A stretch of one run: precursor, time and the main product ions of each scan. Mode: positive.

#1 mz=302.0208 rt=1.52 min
strong (>30%): 112.1002 237.0505 302.0229
medium (5-30%): 70.0662 102.0920 114.9355 172.0297 217.0279 238.0533
weak (<5%): 97.0766 106.0658 118.9873 123.1175 268.9955

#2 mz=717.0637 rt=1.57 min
strong (>30%): 177.0440 179.0410 181.0381 285.0471 287.0450 340.0482 342.0453
medium (5-30%): 71.0379 88.0643 90.0613 91.9314 283.0506 289.0422 338.0511

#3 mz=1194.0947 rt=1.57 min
strong (>30%): 177.0440 179.0412 283.0505 285.0477 287.0456 336.0538 338.0512 340.0480 393.0515 446.0524 711.0721 713.0685 715.0646 821.0723

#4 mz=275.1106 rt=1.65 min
strong (>30%): 80.9487 275.1110
medium (5-30%): 85.0293 90.9775 138.0555 200.0855 235.0348
weak (<5%): 62.9826 87.9776 117.0106 126.0555 135.0033 144.0659 218.0410

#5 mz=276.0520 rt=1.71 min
strong (>30%): 80.9487 82.9458 90.9775 235.0350 276.0520
medium (5-30%): 62.9827 87.9777 135.0034 138.0555 167.0557 175.0597 218.0819 235.0926 236.0725

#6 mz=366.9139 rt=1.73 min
strong (>30%): 80.9488 90.9775 104.9931
medium (5-30%): 135.0034 158.9648 172.9804 216.9234 230.9394 240.9680
weak (<5%): 74.0972 82.9456 140.0686 324.0029

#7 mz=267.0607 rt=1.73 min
strong (>30%): 90.9775 116.1440
medium (5-30%): 80.9488 82.9458 122.0720 158.9646 267.0621
weak (<5%): 88.1129 91.9331 225.0499

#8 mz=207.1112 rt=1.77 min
strong (>30%): 80.9487 84.9606 207.1111
medium (5-30%): 102.9711 132.0539 143.9972 166.0845 175.0595
weak (<5%): 90.9775 95.0613 120.0816 125.9868 148.0432 149.0604

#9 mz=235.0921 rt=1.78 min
strong (>30%): 132.0538 175.0597
medium (5-30%): 62.9827 90.9775 98.9196 118.1233 159.0661 160.0762 171.0558 194.1545 203.0822 235.0921
weak (<5%): 175.0859 193.0088

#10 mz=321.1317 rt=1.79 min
strong (>30%): 321.1318
medium (5-30%): 83.0501 127.0160 195.0424
weak (<5%): 55.0551 71.0500 91.9302 113.0005 165.0316 187.0576 196.0463 279.0403

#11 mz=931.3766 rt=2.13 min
strong (>30%): 517.1747
medium (5-30%): 437.1949 518.1783
weak (<5%): 195.0426 438.1983

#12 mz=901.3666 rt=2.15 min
strong (>30%): 487.1637
medium (5-30%): 437.1950 488.1674
weak (<5%): 438.1982

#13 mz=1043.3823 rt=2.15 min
strong (>30%): 517.1746 549.2008
medium (5-30%): 127.0160 518.1782 550.2043
weak (<5%): 189.0321 195.0422 249.0502

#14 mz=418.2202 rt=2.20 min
strong (>30%): 119.0862 120.0895
medium (5-30%): 121.0928 189.0318 245.0945
weak (<5%): 59.0614 91.0550 107.0862 135.0809 136.0843 301.1574

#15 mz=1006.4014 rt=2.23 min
strong (>30%): 195.0426 495.1926
medium (5-30%): 83.0500 165.0320 181.0269 189.0318 313.1200 439.1296 496.1954
weak (<5%): 113.0006 127.0159 283.1093 369.1831 440.1324

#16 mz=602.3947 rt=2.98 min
strong (>30%): 184.0740
medium (5-30%): 86.0973 125.0004 544.3420
weak (<5%): 59.0614 60.0818 104.1077 185.0778 545.3459

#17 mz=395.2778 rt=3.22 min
strong (>30%): 59.0614 395.2781

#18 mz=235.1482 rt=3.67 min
strong (>30%): 194.1548 220.1253 235.1490
medium (5-30%): 113.0603 118.1233 159.0655 221.1288
weak (<5%): 57.0707 86.0972 91.9306 103.0763 177.0548 195.1589

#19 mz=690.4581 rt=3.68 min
strong (>30%): 259.1699
medium (5-30%): 59.0614 203.1073 260.1732
weak (<5%): 57.0707 91.9303 188.0843 673.2726

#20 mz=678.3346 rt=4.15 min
strong (>30%): 337.0244 393.0872 525.1820 581.2444 637.3071
medium (5-30%): 57.0709 83.0500 147.1172 239.0473 469.1190 526.1853 582.2482 638.3106
weak (<5%): 91.0550

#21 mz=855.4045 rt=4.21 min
strong (>30%): 218.1546 855.4063
medium (5-30%): 91.9327 189.0319 219.1582 441.2017 487.1634
weak (<5%): 91.9280 100.0339 120.0812 241.2651 323.1378

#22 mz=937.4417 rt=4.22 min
strong (>30%): 301.1422 659.2898
medium (5-30%): 91.9290 104.1077 302.1448 660.2952
weak (<5%): 100.1373 106.9145 184.0738 300.1466 538.5327

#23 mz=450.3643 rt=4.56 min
strong (>30%): 59.0614
medium (5-30%): 321.0297 377.0923 433.1545
weak (<5%): 60.0648 60.0815 83.0498 378.0964

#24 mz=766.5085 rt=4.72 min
strong (>30%): 133.0653 177.0914
medium (5-30%): 59.0612 91.9302 178.0950 766.5089
weak (<5%): 71.0862 86.0970 102.1281 134.0688 338.8206 438.4183 487.2806 645.8972

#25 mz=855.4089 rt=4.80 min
strong (>30%): 441.2023 487.1637 855.4105
medium (5-30%): 91.9314 120.0814 184.0739 189.0324 293.1287 323.1405 401.2097 693.3385
weak (<5%): 218.1550 241.0632 488.1659

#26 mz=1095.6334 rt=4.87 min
strong (>30%): 427.3043 691.3153
medium (5-30%): 184.0741 428.3087 692.3195
weak (<5%): 86.0972 91.9304 104.1079

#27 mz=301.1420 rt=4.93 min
strong (>30%): 91.9325 106.0659 301.1446
medium (5-30%): 66.0278 102.0919 107.0699 240.1001 283.1781
weak (<5%): 50.0159

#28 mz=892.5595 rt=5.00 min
strong (>30%): 163.0395 219.1022 259.1698
medium (5-30%): 91.9310 104.1076 184.0738 203.1073 219.1749 220.1051 260.1736 892.5544
weak (<5%): 86.0972 745.3917 763.3939

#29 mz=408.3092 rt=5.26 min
strong (>30%): 81.0194 94.0271 221.1757 250.1785 266.1734
medium (5-30%): 108.0427 136.0739 150.0894 164.1051 178.1208 192.1367 206.1521 236.1628 251.1818

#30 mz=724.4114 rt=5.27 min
strong (>30%): 88.1129
medium (5-30%): 80.9488 357.2384 393.2154
weak (<5%): 82.9458 89.1163 104.1078 358.2428 394.2180 395.2120

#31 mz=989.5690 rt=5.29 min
strong (>30%): 659.2894
medium (5-30%): 86.0973 184.0741 353.2670 660.2924 914.5107 915.5149
weak (<5%): 125.0005 677.3021

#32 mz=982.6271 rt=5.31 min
strong (>30%): 259.1700
medium (5-30%): 163.0397 184.0741 203.1074 219.1024 260.1735
weak (<5%): 86.0973 125.0003 188.0836 219.1748 555.2253

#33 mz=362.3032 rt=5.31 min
strong (>30%): 362.3041
medium (5-30%): 91.9278 91.9340 129.0184
weak (<5%): 73.0292 90.9775 170.0441 185.0813 326.7820 327.1562

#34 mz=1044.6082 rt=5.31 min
strong (>30%): 184.0740 250.1785
medium (5-30%): 81.0194 86.0973 94.0272 125.0004 221.1754 236.1630 266.1736 408.3090 659.2883 713.5146 714.5172 1044.5990

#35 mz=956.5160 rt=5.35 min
strong (>30%): 184.0740
medium (5-30%): 86.0973 125.0003 185.0778 956.5194
weak (<5%): 104.1077 701.4973

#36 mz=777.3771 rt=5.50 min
strong (>30%): 59.0614 88.1129
medium (5-30%): 89.1162

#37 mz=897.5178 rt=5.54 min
strong (>30%): 88.1129
medium (5-30%): 91.9324 184.0742 897.5129
weak (<5%): 86.0972 125.0004

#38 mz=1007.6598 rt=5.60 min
strong (>30%): 184.0741
medium (5-30%): 86.0974 91.9296 125.0005
weak (<5%): 104.1075 185.0771

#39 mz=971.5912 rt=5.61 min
strong (>30%): 184.0740 971.5881
medium (5-30%): 86.0972 125.0005 529.2795 693.3995
weak (<5%): 91.9317 107.9567 219.1757 301.1778 369.2051 385.2011 443.2410 719.4207

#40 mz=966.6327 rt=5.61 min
strong (>30%): 259.1700
medium (5-30%): 184.0741 203.1074 260.1733
weak (<5%): 188.0839

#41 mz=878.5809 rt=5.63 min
strong (>30%): 83.0500 107.0500 163.1122 184.0740 219.1752 415.1765 471.2393 527.3022
medium (5-30%): 149.0602 581.2388 637.3032 693.3682 731.4175 749.4344

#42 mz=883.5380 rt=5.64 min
strong (>30%): 184.0739 219.1751
medium (5-30%): 86.0972 91.9296 125.0000 163.1124 441.2021 487.1619
weak (<5%): 83.0499 148.1127 189.0312 631.4915 693.3342 866.5716

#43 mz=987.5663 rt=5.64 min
strong (>30%): 86.0973 184.0741 987.5704
medium (5-30%): 91.9321 125.0001 913.5095 914.4858 954.5785
weak (<5%): 71.0737 245.9458 266.0628 496.7557 774.8892 921.8805

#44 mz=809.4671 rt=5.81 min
strong (>30%): 59.0614
medium (5-30%): 91.9322 184.0737 809.4677
weak (<5%): 84.9098 113.0964 567.6968

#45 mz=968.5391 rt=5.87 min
strong (>30%): 184.0740
medium (5-30%): 86.0973 125.0003 968.5494
weak (<5%): 91.9309 185.0774

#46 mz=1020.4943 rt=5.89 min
strong (>30%): 184.0740
medium (5-30%): 86.0973 91.9292 125.0004 1020.4901
weak (<5%): 185.0774 955.8661

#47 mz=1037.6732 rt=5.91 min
strong (>30%): 184.0739
medium (5-30%): 86.0972 91.9288 125.0003 259.1698 933.5824
weak (<5%): 91.9341 104.1077 181.9760 185.0778 365.7294 598.6729 640.8509 934.5904

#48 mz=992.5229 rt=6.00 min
strong (>30%): 86.0973 184.0740
medium (5-30%): 91.9332 125.0003 699.5186 992.5188
weak (<5%): 91.9282 146.9817 185.0775 527.1625 664.5027 700.5192 800.7852 956.5526

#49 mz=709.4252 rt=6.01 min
strong (>30%): 59.0614
medium (5-30%): 91.9303 184.0737
weak (<5%): 102.1284 149.0603 490.1194 709.4261

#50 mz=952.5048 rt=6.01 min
strong (>30%): 184.0739
medium (5-30%): 86.0973 91.9339 125.0004 916.5213 952.4997
weak (<5%): 91.9278 185.0775

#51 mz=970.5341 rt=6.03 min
strong (>30%): 184.0740
medium (5-30%): 86.0973 125.0003 185.0773 897.5141 970.5333
weak (<5%): 91.9334 98.9848 219.1748 857.4413 858.4484 869.5237 896.5001 915.5193

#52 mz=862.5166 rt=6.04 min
strong (>30%): 184.0740
medium (5-30%): 86.0973 125.0003 862.5062
weak (<5%): 60.0816 185.0777

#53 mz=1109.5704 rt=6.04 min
strong (>30%): 184.0741 1109.5708
medium (5-30%): 86.0972 125.0003
weak (<5%): 98.9846 131.1374 198.0894 282.3027 457.0001 599.2543 655.3223 668.3844 881.0151 930.5112

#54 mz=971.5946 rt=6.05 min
strong (>30%): 184.0740 897.5136 898.5191
medium (5-30%): 86.0972 125.0004 185.0778 219.1751 857.4464 858.4552 859.4589 869.5200 870.5341 896.5059 915.5288

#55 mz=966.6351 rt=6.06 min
strong (>30%): 163.0395 184.0739 219.1021 259.1700
medium (5-30%): 86.0974 91.9323 125.0003 163.1119 203.1074 219.1747 220.1062 260.1727 745.3953 820.4744

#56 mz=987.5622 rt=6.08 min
strong (>30%): 86.0974 184.0740 913.4912
medium (5-30%): 91.9302 125.0002 914.4876 987.5539
weak (<5%): 98.9848 104.1075 185.0782 198.0895 400.7010 915.4847 969.5406

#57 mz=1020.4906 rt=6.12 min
strong (>30%): 184.0741
medium (5-30%): 86.0973 125.0001 1020.4929
weak (<5%): 91.9317 98.9848 185.0771

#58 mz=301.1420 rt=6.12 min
strong (>30%): 301.1424
weak (<5%): 91.9301 95.9250 102.0918 106.0659 119.0169 133.0872 164.9206 217.0812 267.1446

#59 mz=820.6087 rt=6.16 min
strong (>30%): 184.0741
medium (5-30%): 86.0973 125.0005 784.5772 802.6039
weak (<5%): 60.0816 91.9279 91.9342 820.5989

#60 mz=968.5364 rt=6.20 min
strong (>30%): 184.0740 259.1700
medium (5-30%): 86.0973 125.0004 203.1070 260.1731 968.5343
weak (<5%): 91.9324 104.1074 185.0769 219.1750

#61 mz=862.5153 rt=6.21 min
strong (>30%): 184.0741
medium (5-30%): 86.0973 125.0003 862.5160
weak (<5%): 60.0817 91.9284 91.9340

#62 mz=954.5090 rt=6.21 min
strong (>30%): 184.0739
medium (5-30%): 86.0973 125.0005 185.0777 954.5082
weak (<5%): 91.9277 91.9341 104.1076

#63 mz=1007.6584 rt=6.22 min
strong (>30%): 184.0740
medium (5-30%): 86.0973 125.0003
weak (<5%): 91.9311 98.9846 185.0776 304.8300 324.6717 367.3066 611.0974 691.0897 893.9962 964.6120 1007.6458

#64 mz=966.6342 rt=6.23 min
strong (>30%): 259.1700
medium (5-30%): 184.0737 203.1074 219.1750 260.1734
weak (<5%): 161.0967 163.1123 188.0838 219.1027

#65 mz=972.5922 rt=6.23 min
strong (>30%): 184.0740 972.5914
medium (5-30%): 86.0972 91.9290 125.0003 185.0775 369.2045 938.5826 939.5928
weak (<5%): 219.1746 301.1802 897.5084 898.5151

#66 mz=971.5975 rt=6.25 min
strong (>30%): 184.0740 971.5850
medium (5-30%): 86.0973 125.0004 185.0772 219.1747 938.5908 939.5914
weak (<5%): 91.9334 301.1785 369.2043 677.3937 896.5281 897.5148

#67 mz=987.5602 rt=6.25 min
strong (>30%): 184.0741
medium (5-30%): 86.0973 125.0006 954.5560 955.5538 987.5745
weak (<5%): 91.9286 91.9334 104.1078 198.0900 832.4332

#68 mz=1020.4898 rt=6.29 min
strong (>30%): 184.0740
medium (5-30%): 86.0973 125.0003 185.0773 1020.4899

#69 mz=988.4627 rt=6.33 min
strong (>30%): 184.0740
medium (5-30%): 86.0973 91.9336 125.0002
weak (<5%): 91.9274 104.1075 185.0773

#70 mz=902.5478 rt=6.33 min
strong (>30%): 184.0739
medium (5-30%): 86.0975 91.9322 125.0002
weak (<5%): 91.9269 259.8561 876.3797

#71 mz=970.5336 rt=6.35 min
strong (>30%): 184.0741
medium (5-30%): 86.0973 125.0004 185.0776 970.5328

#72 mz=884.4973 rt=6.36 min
strong (>30%): 184.0741
medium (5-30%): 86.0973 91.9306 125.0002 146.9823 629.4741 884.4965
weak (<5%): 146.1032 778.0047

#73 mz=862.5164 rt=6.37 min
strong (>30%): 184.0740
medium (5-30%): 86.0973 125.0004 862.5149
weak (<5%): 60.0818 91.9312 185.0770

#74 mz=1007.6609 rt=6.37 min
strong (>30%): 184.0741
medium (5-30%): 86.0973 91.9300 125.0001 1007.6520
weak (<5%): 84.0960 185.0775 275.0165

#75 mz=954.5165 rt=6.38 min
strong (>30%): 184.0739
medium (5-30%): 86.0973 125.0003 954.5163
weak (<5%): 91.9294 185.0770

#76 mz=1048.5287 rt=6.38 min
strong (>30%): 184.0740
medium (5-30%): 86.0973 91.9289 125.0004 1048.5229
weak (<5%): 185.0769

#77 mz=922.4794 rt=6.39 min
strong (>30%): 184.0740
medium (5-30%): 86.0972 125.0007 185.0777 922.4724
weak (<5%): 91.9292 104.1073 560.2001 621.6401 675.2924 805.1874

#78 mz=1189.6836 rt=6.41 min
strong (>30%): 1189.6855
medium (5-30%): 184.0740 1161.6779
weak (<5%): 86.0973 91.9289 91.9336 125.0007 219.1748 693.0154 747.3835 911.4695 968.5272 1136.2411 1162.7041

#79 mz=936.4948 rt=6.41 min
strong (>30%): 184.0740
medium (5-30%): 86.0973 125.0005 185.0772 936.4877

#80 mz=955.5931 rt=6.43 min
strong (>30%): 184.0740 955.5952
medium (5-30%): 86.0973 125.0005 219.1752 369.2049 677.4054
weak (<5%): 71.0739 91.9337 185.0777 301.1769 443.2461 473.2536 703.4202

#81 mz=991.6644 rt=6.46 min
strong (>30%): 86.0972 184.0739
medium (5-30%): 91.9311 125.0002 185.0768 699.5156
weak (<5%): 146.9818 700.5289 956.5253

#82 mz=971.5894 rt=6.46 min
strong (>30%): 184.0740
medium (5-30%): 86.0973 125.0004 185.0770 897.5144 898.5250
weak (<5%): 91.9318 98.9847 104.1071 219.1752 858.4539 869.5189 915.5264 938.5984

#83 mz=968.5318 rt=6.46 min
strong (>30%): 184.0740
medium (5-30%): 86.0973 125.0003 968.5336
weak (<5%): 91.9296 104.1076 185.0778 259.1696 260.1749

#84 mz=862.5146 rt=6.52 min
strong (>30%): 184.0740
medium (5-30%): 86.0973 125.0003 862.5181
weak (<5%): 60.0817 91.9308 185.0773

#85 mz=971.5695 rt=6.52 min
strong (>30%): 184.0740 971.5667
medium (5-30%): 86.0973 125.0004 185.0776
weak (<5%): 71.0739 98.9851 104.1079 107.9541 897.5096

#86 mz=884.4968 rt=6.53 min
strong (>30%): 86.0973 184.0741 629.4766 884.4952
medium (5-30%): 71.0739 91.9334 125.0002 146.9824 185.0772 611.4633 630.4803 825.4167
weak (<5%): 81.0708 848.5316

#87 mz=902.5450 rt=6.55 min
strong (>30%): 184.0740
medium (5-30%): 86.0973 125.0004 902.5455
weak (<5%): 185.0778

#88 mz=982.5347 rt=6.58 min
strong (>30%): 184.0740
medium (5-30%): 86.0973 125.0004 185.0775 259.1700 982.5370
weak (<5%): 71.0739 914.5292 946.5555

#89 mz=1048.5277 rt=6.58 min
strong (>30%): 184.0740
medium (5-30%): 86.0973 125.0004 185.0776 1048.5209
weak (<5%): 98.9850 104.1077

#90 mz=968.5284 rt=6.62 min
strong (>30%): 184.0739
medium (5-30%): 86.0973 125.0004 259.1699 968.5321
weak (<5%): 71.0739 104.1077 185.0776 260.1730 932.5387

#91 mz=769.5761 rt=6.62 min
strong (>30%): 769.5770
medium (5-30%): 184.0743 329.2437 429.2779 463.3219
weak (<5%): 59.0612 91.9289 163.0153 330.2480 343.2597 428.2820 430.2838 462.3264 503.3175

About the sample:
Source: Homo sapiens
Mass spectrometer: Q-Exactive
Preparation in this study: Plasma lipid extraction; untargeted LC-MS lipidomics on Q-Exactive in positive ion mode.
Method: positive mode LC-MS, Q-Exactive
Clinical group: normal control
Material: plasma
Title: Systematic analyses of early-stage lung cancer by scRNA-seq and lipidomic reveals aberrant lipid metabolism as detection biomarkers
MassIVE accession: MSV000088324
